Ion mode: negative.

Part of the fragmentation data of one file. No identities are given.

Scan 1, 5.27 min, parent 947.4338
481.206 68
480.202 999
466.224 194
411.132 483
397.152 163
367.142 293
352.118 63
220.061 172
202.079 66
191.059 119
190.051 198
189.043 58
175.076 265

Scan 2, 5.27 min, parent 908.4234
442.195 72
441.192 999
353.212 42
341.176 41
297.186 54
282.163 63
117.020 55

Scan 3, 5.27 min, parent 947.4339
947.434 443
498.214 44
496.225 62
495.222 336
494.218 999

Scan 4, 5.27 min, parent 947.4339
481.206 66
480.203 999
466.225 194
411.132 425
397.153 147
367.142 251
352.119 52
324.088 37
220.062 141
202.079 40
191.059 109
190.051 170
189.043 46
175.077 234

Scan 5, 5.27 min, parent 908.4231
908.423 290
482.207 49
481.206 300
480.203 999

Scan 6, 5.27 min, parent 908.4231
442.195 73
441.192 999
353.212 73
341.176 62
297.186 50

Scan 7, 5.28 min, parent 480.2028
480.203 999

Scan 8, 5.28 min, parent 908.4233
442.195 74
441.192 999
353.212 76
341.176 65
297.186 50

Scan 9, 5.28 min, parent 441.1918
441.192 999

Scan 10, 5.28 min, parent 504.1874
443.197 52
442.195 295
441.192 999

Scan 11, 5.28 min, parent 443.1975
443.197 49
441.192 999

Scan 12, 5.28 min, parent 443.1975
443.198 999
399.217 51
355.219 65
343.182 59
342.179 22
299.193 28
202.079 59
117.019 24

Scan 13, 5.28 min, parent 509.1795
509.176 426
441.192 999

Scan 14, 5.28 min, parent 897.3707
897.370 999

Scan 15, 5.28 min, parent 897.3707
442.195 69
441.192 999
397.202 81
353.212 79
341.176 62
297.186 54
202.079 51

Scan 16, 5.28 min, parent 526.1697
526.170 999

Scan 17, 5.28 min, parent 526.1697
526.169 999
441.192 621
353.212 121
341.176 95
297.186 80
202.079 62

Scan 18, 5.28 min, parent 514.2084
441.192 999
353.212 90
202.079 297

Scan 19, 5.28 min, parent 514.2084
441.192 999
202.079 488

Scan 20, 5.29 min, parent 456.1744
456.174 276
455.171 999

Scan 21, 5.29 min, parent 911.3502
911.350 999

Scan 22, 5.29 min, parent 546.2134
546.213 999

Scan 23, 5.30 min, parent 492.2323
446.227 999

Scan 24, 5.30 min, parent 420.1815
420.182 999

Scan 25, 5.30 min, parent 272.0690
272.069 999
202.079 85
163.040 148
162.032 565
109.030 385

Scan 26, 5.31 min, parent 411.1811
411.181 999

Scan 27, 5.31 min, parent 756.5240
756.524 999

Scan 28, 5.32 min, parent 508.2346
508.234 999

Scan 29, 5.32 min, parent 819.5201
819.521 999
757.526 36
756.525 403
713.501 83
712.499 851
682.488 132
414.272 50
384.262 244
366.252 52
202.079 33
91.059 50

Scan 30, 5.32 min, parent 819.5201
819.519 999
757.525 36
756.523 331
713.500 65
712.497 686
682.487 111
414.272 46
384.261 226
366.250 47
202.079 101
91.059 49

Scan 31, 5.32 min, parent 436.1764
436.177 999

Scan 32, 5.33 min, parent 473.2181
473.218 999

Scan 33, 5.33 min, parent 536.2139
536.214 999

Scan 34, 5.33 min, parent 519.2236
519.224 999

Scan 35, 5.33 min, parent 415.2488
415.249 999

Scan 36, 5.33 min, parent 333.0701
333.070 999

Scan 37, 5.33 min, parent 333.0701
333.071 534
297.094 474
261.117 801
202.079 227
96.960 999
79.957 58

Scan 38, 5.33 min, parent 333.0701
333.071 538
297.094 718
261.117 999
202.079 145
96.960 972
79.957 99

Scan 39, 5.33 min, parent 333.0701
333.070 555
297.093 582
261.117 999
202.079 104
96.960 928
79.957 126

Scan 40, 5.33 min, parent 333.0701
333.071 435
297.094 449
261.117 719
202.079 214
96.960 999

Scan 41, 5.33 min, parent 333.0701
333.071 282
297.094 503
261.117 614
96.960 999

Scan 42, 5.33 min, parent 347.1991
347.199 999

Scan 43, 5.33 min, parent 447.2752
447.275 999
349.198 61

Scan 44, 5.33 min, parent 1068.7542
1068.754 999

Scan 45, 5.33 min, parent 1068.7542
757.526 91
756.525 999
713.500 75
712.498 853
682.488 111
414.272 44
396.262 31
384.262 422
366.251 85
297.219 50
270.219 43
235.182 37
202.079 38

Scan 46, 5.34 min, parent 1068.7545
757.527 96
756.525 999
713.502 76
712.499 802
682.489 106
414.273 42
384.262 410
366.251 89
327.240 30
297.219 47
270.219 46
235.182 39

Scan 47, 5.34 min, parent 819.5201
819.520 999
757.526 35
756.524 342
713.500 71
712.498 736
682.488 111
414.272 41
384.262 234
366.251 53
297.219 27
270.219 23
235.182 23
202.079 48
91.059 51

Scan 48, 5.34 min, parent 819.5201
819.522 999
756.525 324
713.501 77
712.499 840
682.489 134
384.262 239

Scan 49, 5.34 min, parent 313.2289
311.223 999

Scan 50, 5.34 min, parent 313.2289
313.229 999
295.219 127
202.079 75
175.087 76
174.085 74
173.082 41
116.044 35
115.040 46

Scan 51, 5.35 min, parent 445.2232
445.223 999
